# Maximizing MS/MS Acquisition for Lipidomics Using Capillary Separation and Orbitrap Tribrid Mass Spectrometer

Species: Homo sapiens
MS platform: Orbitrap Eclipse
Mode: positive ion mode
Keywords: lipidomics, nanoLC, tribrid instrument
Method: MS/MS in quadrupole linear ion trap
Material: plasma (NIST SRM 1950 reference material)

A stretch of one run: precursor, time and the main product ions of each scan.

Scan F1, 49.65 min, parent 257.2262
57.010: 1000
69.002: 472
142.108: 434
54.983: 390
201.201: 371
211.137: 340
121.159: 309
135.985: 284
183.053: 279
123.046: 230
109.135: 226
111.103: 199
163.100: 198
95.107: 191
175.134: 189
102.995: 184
145.052: 181
119.010: 181
187.221: 180
135.078: 168
88.055: 166
85.075: 164

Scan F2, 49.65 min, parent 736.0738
102.124: 1000
74.011: 234
552.039: 195
88.099: 155
657.838: 100
467.921: 95
509.966: 90
524.807: 87
103.005: 73
604.385: 66
620.876: 55
480.676: 55
630.755: 50
629.980: 45
512.995: 45
676.864: 43
443.753: 42
550.973: 41
484.676: 40
618.864: 39
355.914: 39
552.859: 39

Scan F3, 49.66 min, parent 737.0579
102.119: 1000
553.053: 588
510.874: 438
468.877: 437
525.875: 327
356.927: 180
584.827: 148
658.945: 134
426.880: 132
385.081: 115
400.833: 110
484.016: 103
552.670: 71
425.867: 64
74.085: 58
617.011: 56
399.238: 54
484.536: 52
634.950: 49
511.233: 49
664.185: 47
455.810: 47

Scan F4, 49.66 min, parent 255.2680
57.010: 1000
68.997: 543
83.089: 478
111.094: 357
142.083: 262
114.050: 252
54.926: 249
135.119: 248
95.082: 221
71.015: 217
97.112: 216
84.952: 200
121.087: 198
109.117: 176
172.911: 166
194.875: 159
98.990: 140
88.028: 130
124.996: 123
107.000: 112
227.199: 105
80.982: 104

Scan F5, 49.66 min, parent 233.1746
56.952: 1000
177.061: 719
215.062: 492
159.100: 470
205.034: 416
107.054: 365
120.980: 291
144.997: 285
81.035: 269
149.031: 251
130.973: 248
104.929: 245
90.992: 240
168.926: 230
69.039: 213
175.062: 212
187.126: 211
163.031: 209
135.136: 182
191.161: 169
173.061: 161
93.047: 160

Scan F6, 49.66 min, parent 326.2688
241.999: 1000
58.941: 549
88.094: 163
56.975: 129
85.022: 119
71.029: 107
284.068: 92
117.103: 90
182.998: 84
120.965: 73
69.039: 63
266.250: 61
89.105: 55
109.142: 43
184.027: 43
121.929: 41
110.962: 39
95.072: 36
245.004: 34
175.023: 34
210.040: 33
228.051: 31

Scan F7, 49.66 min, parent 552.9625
383.804: 1000
425.823: 723
467.822: 410
239.062: 333
509.894: 224
221.186: 202
222.965: 187
355.650: 154
371.169: 152
240.919: 129
301.033: 126
239.989: 116
227.025: 115
297.125: 115
356.074: 96
225.138: 92
224.803: 91
241.231: 90
148.981: 86
167.013: 75
354.838: 74
369.095: 70

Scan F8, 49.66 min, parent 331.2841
99.025: 1000
228.951: 208
270.864: 177
57.011: 170
91.097: 131
70.940: 103
73.046: 83
117.063: 81
80.998: 80
313.301: 79
243.232: 73
123.100: 71
271.289: 68
257.139: 66
149.041: 66
69.021: 65
224.939: 64
92.013: 63
97.089: 62
176.893: 58
111.110: 56
85.082: 50

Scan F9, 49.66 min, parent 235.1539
179.085: 1000
56.961: 989
123.057: 65
101.034: 62
118.012: 50
121.123: 48
133.046: 41
147.135: 39
218.105: 37
217.031: 30
95.061: 29
192.986: 28
174.025: 25
175.062: 24
119.059: 24
180.107: 22
107.066: 22
160.991: 21
219.255: 20

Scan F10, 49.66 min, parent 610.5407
355.024: 1000
299.057: 198
284.703: 154
239.122: 150
418.982: 124
575.413: 103
221.240: 99
337.206: 79
285.250: 76
73.017: 72
311.360: 71
313.169: 69
90.975: 56
298.733: 53
283.247: 52
220.838: 50
281.273: 46
122.958: 46
510.921: 44
149.072: 41
345.238: 40
575.735: 39

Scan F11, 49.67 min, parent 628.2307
355.052: 1000
241.051: 767
299.053: 736
225.000: 667
221.101: 601
223.145: 544
222.835: 543
353.718: 533
295.005: 500
227.012: 477
302.705: 441
342.270: 423
623.934: 419
373.254: 414
224.049: 383
371.089: 380
297.104: 355
316.052: 334
239.073: 325
358.961: 323
149.102: 317
88.105: 305

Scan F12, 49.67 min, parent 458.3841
127.138: 1000
88.081: 810
203.138: 649
308.251: 635
102.093: 594
103.129: 247
308.712: 202
185.135: 194
199.055: 192
180.867: 167
139.108: 129
220.186: 127
74.025: 119
165.119: 113
86.058: 111
423.296: 111
181.170: 111
59.919: 104
188.068: 104
315.149: 93
227.073: 92
358.669: 88

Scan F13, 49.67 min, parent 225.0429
83.092: 1000
72.956: 434
100.093: 53
57.010: 51
95.042: 44
209.049: 42
121.120: 38
69.025: 35
81.032: 28
135.147: 23
105.040: 22
97.113: 21
106.972: 20

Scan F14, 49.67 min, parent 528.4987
102.125: 1000
184.009: 643
369.254: 543
103.070: 372
88.047: 196
512.366: 187
109.136: 128
105.073: 102
127.064: 100
369.843: 99
414.893: 95
284.788: 78
412.236: 76
144.991: 72
315.974: 70
284.304: 59
80.899: 57
184.910: 53
460.471: 51
268.092: 46
59.003: 45
74.010: 44

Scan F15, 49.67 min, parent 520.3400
184.007: 1000
104.118: 804
88.110: 260
102.124: 208
504.442: 125
80.981: 98
299.195: 82
308.209: 72
407.336: 65
148.995: 62
480.212: 60
97.091: 57
351.217: 56
487.266: 53
456.840: 53
429.062: 52
334.704: 51
346.972: 51
202.203: 49
433.410: 47
488.901: 47
310.157: 45

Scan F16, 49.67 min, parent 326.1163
242.018: 1000
284.043: 98
183.060: 94
121.038: 84
117.146: 58
281.203: 37
84.968: 34
70.963: 33
180.152: 33
158.096: 32
187.998: 32
164.961: 27
262.867: 26
227.916: 25
252.160: 24
102.059: 23
142.012: 21

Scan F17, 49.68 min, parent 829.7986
570.635: 1000
523.572: 411
184.028: 309
225.168: 90
646.380: 57
272.269: 52
709.135: 44
299.045: 39
109.037: 37
71.015: 32
134.931: 27
592.440: 26
94.977: 25
299.371: 25
98.135: 24
199.170: 24
570.242: 23
171.000: 23

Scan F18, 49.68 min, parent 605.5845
346.422: 1000
299.268: 817
570.560: 684
95.102: 300
83.066: 204
81.099: 198
69.007: 162
265.249: 132
123.135: 117
85.113: 116
564.132: 108
121.128: 81
547.253: 80
111.093: 80
163.169: 80
264.330: 73
93.095: 66
135.119: 65
243.056: 62
446.729: 50
486.843: 50
225.056: 49

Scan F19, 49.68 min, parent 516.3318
102.069: 1000
88.115: 474
355.122: 148
118.968: 89
284.695: 36
134.891: 30
398.213: 30
480.364: 26
482.738: 26
422.145: 23
133.021: 23
141.922: 23

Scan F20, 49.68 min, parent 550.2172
384.711: 1000
426.832: 541
468.837: 393
356.714: 310
510.842: 139
238.949: 69
221.024: 65
222.038: 61
239.927: 56
383.706: 52
372.034: 45
226.899: 37
297.026: 35
398.777: 32
241.207: 32
298.044: 32
223.028: 32
295.085: 31
385.423: 30
369.887: 28
240.863: 27
167.023: 27

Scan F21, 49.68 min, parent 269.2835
99.059: 1000
54.964: 358
57.033: 116
69.085: 76
83.047: 71
71.057: 48
97.077: 41
212.998: 40
81.060: 38
109.078: 36
95.013: 34
195.101: 33
85.054: 33
125.112: 32
137.127: 30
142.038: 27
111.073: 25
227.203: 24
121.091: 24
123.032: 23

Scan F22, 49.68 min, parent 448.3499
148.940: 1000
361.892: 646
149.953: 498
57.016: 437
71.079: 337
85.022: 295
361.100: 224
88.077: 167
73.931: 152
142.030: 145
99.056: 139
226.018: 135
91.025: 117
359.766: 116
170.992: 104
85.896: 101
72.032: 101
73.055: 95
199.073: 93
225.163: 91
100.077: 90
111.046: 83

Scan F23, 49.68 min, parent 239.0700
102.055: 1000
221.055: 891
91.020: 790
105.055: 463
57.000: 442
89.012: 378
72.994: 361
95.039: 221
123.071: 180
133.020: 143
54.916: 121
109.056: 120
97.092: 119
68.951: 111
137.086: 107
58.912: 106
161.033: 100
81.053: 97
82.997: 97
197.060: 92
151.042: 92
126.985: 91

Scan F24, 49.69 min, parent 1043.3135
552.940: 1000
384.750: 523
525.944: 416
510.896: 374
426.721: 198
468.692: 131
553.545: 129
468.994: 122
398.869: 118
399.786: 114
371.965: 112
467.981: 98
443.076: 94
425.798: 94
511.254: 92
440.827: 90
698.803: 83
526.752: 83
584.844: 82
524.722: 80
871.242: 79
504.193: 77

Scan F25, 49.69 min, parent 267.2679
56.972: 1000
109.049: 396
95.077: 387
122.986: 295
149.002: 272
97.084: 272
151.038: 253
98.981: 244
68.997: 216
70.916: 215
121.154: 204
83.058: 192
207.057: 191
249.230: 178
119.121: 174
55.014: 168
81.078: 165
102.077: 155
133.155: 152
85.098: 143
66.997: 112
174.997: 104

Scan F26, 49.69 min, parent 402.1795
226.936: 1000
298.066: 801
148.869: 527
239.993: 489
225.952: 395
71.042: 392
302.100: 380
242.108: 355
297.047: 344
57.022: 303
227.980: 287
72.966: 279
91.095: 276
202.042: 270
224.115: 255
241.163: 229
230.004: 215
224.958: 213
223.174: 210
295.834: 202
99.011: 180
341.261: 179

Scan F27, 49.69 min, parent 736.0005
102.090: 1000
74.060: 295
425.768: 202
509.910: 168
552.062: 118
512.852: 104
87.921: 95
657.789: 80
467.741: 64
524.769: 64
552.496: 61
383.891: 60
718.173: 57
525.080: 53
471.148: 52
611.051: 49
68.954: 48
121.086: 47
468.307: 43
584.786: 43
452.900: 42
585.434: 40

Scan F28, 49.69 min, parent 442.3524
99.030: 1000
353.133: 735
60.016: 586
100.019: 470
117.004: 370
73.922: 335
175.085: 236
56.933: 226
356.904: 196
389.420: 146
315.067: 139
68.892: 137
210.999: 135
382.122: 121
268.286: 120
111.152: 118
84.945: 116
180.778: 105
233.297: 99
150.113: 97
396.835: 96
372.950: 95

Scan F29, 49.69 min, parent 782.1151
183.984: 1000
88.119: 302
553.010: 240
585.003: 98
510.842: 59
525.879: 50
86.027: 45
468.798: 38
483.798: 25
599.626: 22
89.108: 20

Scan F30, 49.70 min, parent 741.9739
618.952: 1000
537.007: 864
509.893: 692
452.714: 407
410.751: 361
494.940: 199
467.795: 198
382.727: 193
699.904: 189
576.976: 178
481.785: 169
524.229: 139
703.137: 129
482.789: 124
439.704: 123
453.077: 120
424.831: 119
523.852: 108
563.814: 99
426.101: 90
557.754: 88
678.185: 78

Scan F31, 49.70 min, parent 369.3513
129.040: 1000
111.080: 757
284.984: 524
147.045: 426
101.043: 394
73.038: 297
91.019: 270
357.734: 242
355.018: 226
71.071: 203
57.071: 169
301.000: 127
149.037: 88
167.012: 74
299.063: 73
168.945: 57
151.045: 56
269.057: 49
83.007: 48
54.950: 40
150.094: 38
283.053: 35

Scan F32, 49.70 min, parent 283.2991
142.081: 1000
88.119: 389
54.966: 112

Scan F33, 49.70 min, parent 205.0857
150.070: 1000
177.950: 597
148.923: 506
122.158: 416
115.041: 383
136.091: 364
164.134: 360
135.033: 346
97.090: 342
188.037: 317
123.914: 301
133.152: 270
69.003: 240
87.062: 218
159.979: 212
164.819: 209
131.974: 208
106.042: 204
146.079: 194
188.934: 153
56.941: 142
160.868: 129

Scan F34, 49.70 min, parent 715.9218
510.869: 1000
426.828: 925
468.875: 788
578.967: 665
514.810: 502
399.830: 432
483.817: 408
441.821: 385
384.974: 379
542.745: 361
605.912: 327
591.923: 257
356.925: 251
521.681: 232
563.899: 185
565.038: 185
715.927: 177
382.692: 151
537.987: 143
495.886: 121
515.738: 118
398.819: 114

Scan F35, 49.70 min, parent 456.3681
102.136: 1000
74.062: 191
88.086: 96
231.033: 67
232.056: 61
156.002: 43
438.274: 41
356.818: 39
256.035: 38
261.298: 37
358.382: 35
97.079: 34
58.980: 33
386.368: 31
372.833: 31
267.023: 29
57.046: 29
214.795: 28
69.970: 27
59.892: 25
272.078: 25
394.164: 24

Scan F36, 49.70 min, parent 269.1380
99.015: 1000
100.024: 455
57.053: 316
158.076: 216
71.052: 160
196.174: 111
55.989: 107
111.980: 79
210.075: 69
88.076: 67
182.934: 63
225.189: 48
139.893: 45
58.924: 41
85.033: 41
134.991: 41
81.054: 40
147.994: 39
217.069: 37
199.900: 37
57.987: 37
93.123: 36

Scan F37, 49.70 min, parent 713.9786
382.795: 1000
424.765: 990
508.912: 952
576.853: 672
512.809: 664
466.795: 481
604.107: 379
481.748: 298
540.858: 291
589.900: 230
398.677: 207
397.655: 180
440.136: 153
534.792: 142
513.656: 140
519.811: 139
423.663: 135
369.779: 133
562.933: 130
561.996: 93
412.461: 89
509.782: 88

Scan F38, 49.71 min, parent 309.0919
58.957: 1000
309.096: 365
122.972: 304
109.080: 96
83.069: 68
249.161: 66
117.124: 65
68.975: 65
213.155: 65
56.977: 59
71.037: 53
291.171: 53
133.028: 49
95.063: 44
99.027: 42
151.129: 39
148.929: 38
211.107: 34
102.083: 32
84.868: 31
203.109: 30
139.031: 28

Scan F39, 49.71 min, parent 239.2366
221.076: 1000
102.093: 722
90.966: 613
89.016: 461
72.988: 411
56.992: 410
105.079: 406
123.060: 240
95.022: 188
137.110: 134
109.146: 132
58.985: 129
119.072: 126
210.873: 98
83.081: 94
97.001: 91
149.098: 90
133.106: 85
163.003: 85
211.185: 84
60.038: 81
71.026: 75

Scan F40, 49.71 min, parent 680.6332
551.470: 1000
607.447: 977
495.267: 408
472.757: 371
663.526: 354
312.261: 327
662.515: 299
388.743: 243
529.995: 173
557.430: 166
438.855: 141
514.869: 140
551.055: 122
310.225: 112
88.060: 108
530.903: 103
81.062: 100
360.934: 99
588.889: 97
557.096: 92
565.628: 90
664.094: 89

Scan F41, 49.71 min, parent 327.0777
239.051: 1000
221.111: 814
225.031: 338
98.973: 130
72.995: 110
91.044: 52
243.997: 46
137.058: 45
230.093: 42
227.082: 40
57.010: 36
88.068: 33
123.071: 31
154.123: 28
149.051: 25
175.922: 23
252.025: 22
251.110: 22
70.956: 22
223.116: 21
237.930: 21

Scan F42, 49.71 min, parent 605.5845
571.622: 1000
346.400: 448
300.274: 275
299.364: 237
299.000: 233
81.033: 215
588.271: 168
69.079: 146
70.994: 143
440.881: 127
266.095: 127
473.071: 127
243.179: 126
416.312: 124
384.426: 116
360.674: 109
589.004: 108
473.726: 108
529.271: 103
307.217: 101
97.925: 100
128.997: 94

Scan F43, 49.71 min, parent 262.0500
159.938: 1000
99.090: 870
178.229: 747
177.845: 605
220.119: 457
56.975: 377
174.070: 336
244.195: 319
148.922: 294
113.036: 285
163.203: 256
122.971: 256
158.836: 242
71.089: 229
219.132: 214
159.205: 203
114.048: 201
80.950: 176
216.069: 160
84.964: 156
172.006: 153
217.939: 147

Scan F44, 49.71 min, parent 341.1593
99.052: 1000
72.982: 618
91.033: 583
54.967: 130
324.766: 125
56.914: 112
325.121: 110
269.097: 61
97.086: 57
95.036: 57
81.064: 54
285.120: 47
323.234: 45
108.997: 39
137.016: 29
102.098: 29
281.026: 24
66.982: 22
69.021: 21
74.968: 20
84.983: 20
225.129: 20

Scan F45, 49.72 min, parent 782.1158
184.076: 1000
185.004: 165
554.029: 136
86.073: 72
526.834: 61
511.769: 56
527.281: 45
586.171: 41
469.956: 37
585.854: 36
384.974: 35
552.986: 34
558.716: 29
427.976: 26
468.876: 26
484.879: 24
553.427: 23

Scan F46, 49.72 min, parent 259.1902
99.057: 1000
101.126: 929
123.050: 904
147.072: 862
54.927: 825
129.104: 802
217.117: 760
56.969: 686
203.047: 683
109.096: 544
133.152: 537
82.939: 522
148.950: 490
119.111: 460
94.996: 455
111.039: 435
181.050: 425
231.176: 389
241.108: 366
71.052: 317
175.061: 316
161.066: 312

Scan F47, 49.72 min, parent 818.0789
552.917: 1000
525.803: 929
356.711: 611
184.107: 533
468.823: 528
384.682: 524
526.893: 409
440.895: 387
399.436: 306
757.968: 304
510.966: 294
384.375: 293
371.735: 266
373.031: 263
424.988: 261
442.856: 254
396.920: 248
495.825: 220
441.838: 213
480.173: 189
426.963: 188
484.908: 185

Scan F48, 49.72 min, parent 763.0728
102.033: 1000
629.402: 256
286.276: 229
184.073: 162
696.327: 120
524.962: 111
202.013: 85
553.099: 82
269.179: 75
537.095: 66
201.172: 65
756.803: 65
619.727: 64
424.918: 63
228.952: 62
506.006: 61
149.124: 55
300.864: 53
579.064: 50
401.915: 50
586.359: 49
572.962: 48

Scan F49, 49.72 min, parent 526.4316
100.091: 1000
102.118: 630
327.166: 586
89.089: 426
284.768: 287
133.067: 235
400.442: 160
480.403: 143
481.216: 124
245.123: 116
509.446: 114
296.711: 113
366.370: 103
360.900: 102
123.035: 100
334.668: 97
476.675: 92
184.169: 92
84.986: 90
192.895: 85
176.883: 82
406.051: 75

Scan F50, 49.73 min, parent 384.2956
58.960: 1000
356.819: 824
88.052: 754
338.366: 749
102.020: 676
328.020: 601
56.947: 459
85.024: 456
117.013: 429
83.054: 421
324.172: 329
174.863: 304
317.992: 302
100.075: 277
71.053: 274
366.070: 263
197.919: 248
81.112: 241
321.050: 219
108.889: 211
134.915: 204
114.037: 202

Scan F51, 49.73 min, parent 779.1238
513.932: 1000
581.996: 985
608.998: 468
545.778: 468
471.872: 455
517.854: 432
512.832: 394
102.085: 356
528.844: 329
550.033: 326
429.687: 323
402.903: 322
444.773: 296
719.170: 294
88.087: 282
486.950: 257
359.654: 220
387.732: 220
485.812: 196
540.166: 191
386.838: 179
375.739: 166

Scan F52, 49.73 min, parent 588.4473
88.092: 1000
102.031: 313
299.124: 192
419.674: 180
571.626: 138
89.056: 113
356.765: 109
108.977: 105
162.992: 103
558.279: 103
398.805: 98
476.698: 90
387.776: 86
199.095: 86
464.941: 85
328.148: 78
532.134: 74
219.183: 71
171.176: 68
367.418: 68
493.239: 66
306.337: 66

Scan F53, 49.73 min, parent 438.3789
239.113: 1000
133.037: 945
421.097: 540
217.250: 349
396.339: 274
299.924: 237
368.332: 234
97.086: 222
202.245: 203
339.881: 182
107.063: 182
56.945: 174
257.815: 170
74.015: 168
402.064: 162
155.131: 162
220.082: 153
163.864: 138
149.143: 138
84.969: 134
393.126: 133
109.053: 123

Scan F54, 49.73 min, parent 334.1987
148.963: 1000
241.001: 563
88.073: 502
85.104: 384
121.037: 275
317.138: 188
81.060: 145
102.028: 137
123.090: 114
292.964: 112
95.027: 102
131.036: 70
56.996: 65
88.937: 64
97.095: 63
279.255: 62
118.917: 62
71.072: 60
203.894: 57
216.825: 55
260.977: 55
107.118: 54

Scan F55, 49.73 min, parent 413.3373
102.138: 1000
129.042: 175
357.802: 174
71.104: 163
111.069: 161
123.093: 115
115.022: 94
87.107: 94
147.008: 87
74.046: 83
211.071: 69
234.160: 64
395.288: 63
301.240: 59
249.220: 57
58.988: 57
150.991: 56
145.168: 54
100.958: 54
385.762: 52
285.054: 50
151.918: 48

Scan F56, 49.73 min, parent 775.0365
315.328: 1000
314.275: 509
509.963: 475
578.009: 396
541.912: 341
425.881: 278
467.814: 272
715.122: 210
605.010: 174
513.684: 172
315.826: 146
383.842: 143
514.855: 139
355.942: 135
399.653: 116
466.868: 113
424.837: 110
398.689: 102
484.023: 98
314.734: 95
551.911: 93
482.736: 85

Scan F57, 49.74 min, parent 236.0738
219.126: 1000
57.010: 738
180.091: 688
140.963: 526
95.052: 471
57.898: 232
102.090: 219
179.149: 212
58.963: 129
55.916: 122
104.131: 99
105.025: 83
70.970: 70
192.126: 62
83.032: 60
77.016: 55
133.141: 54
42.922: 54
218.184: 53
208.028: 52
135.130: 51
190.154: 48

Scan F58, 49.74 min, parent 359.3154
99.070: 1000
100.071: 399
270.162: 201
341.273: 126
57.004: 102
70.990: 99
97.013: 81
54.930: 79
81.012: 76
84.989: 74
95.077: 74
68.980: 56
82.993: 52
176.995: 50
269.180: 44
72.952: 40
91.068: 35
120.959: 32
111.069: 31
225.050: 29
123.165: 23
324.887: 23

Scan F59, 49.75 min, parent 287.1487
98.992: 1000
111.090: 523
69.026: 489
161.030: 237
109.067: 228
95.061: 208
135.006: 197
120.963: 186
56.984: 182
175.127: 165
271.063: 153
269.044: 146
124.928: 130
117.094: 123
93.119: 118
119.083: 110
149.062: 107
97.016: 105
245.110: 103
71.036: 102
81.063: 99
189.138: 92

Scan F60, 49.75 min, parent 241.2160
57.035: 1000
223.085: 934
83.062: 751
68.922: 644
185.077: 434
95.056: 384
105.086: 365
97.053: 349
111.015: 337
92.961: 321
213.261: 309
166.990: 268
121.073: 266
113.946: 253
72.973: 246
145.059: 226
141.109: 220
181.025: 213
66.924: 204
118.987: 194
157.038: 194
147.018: 190
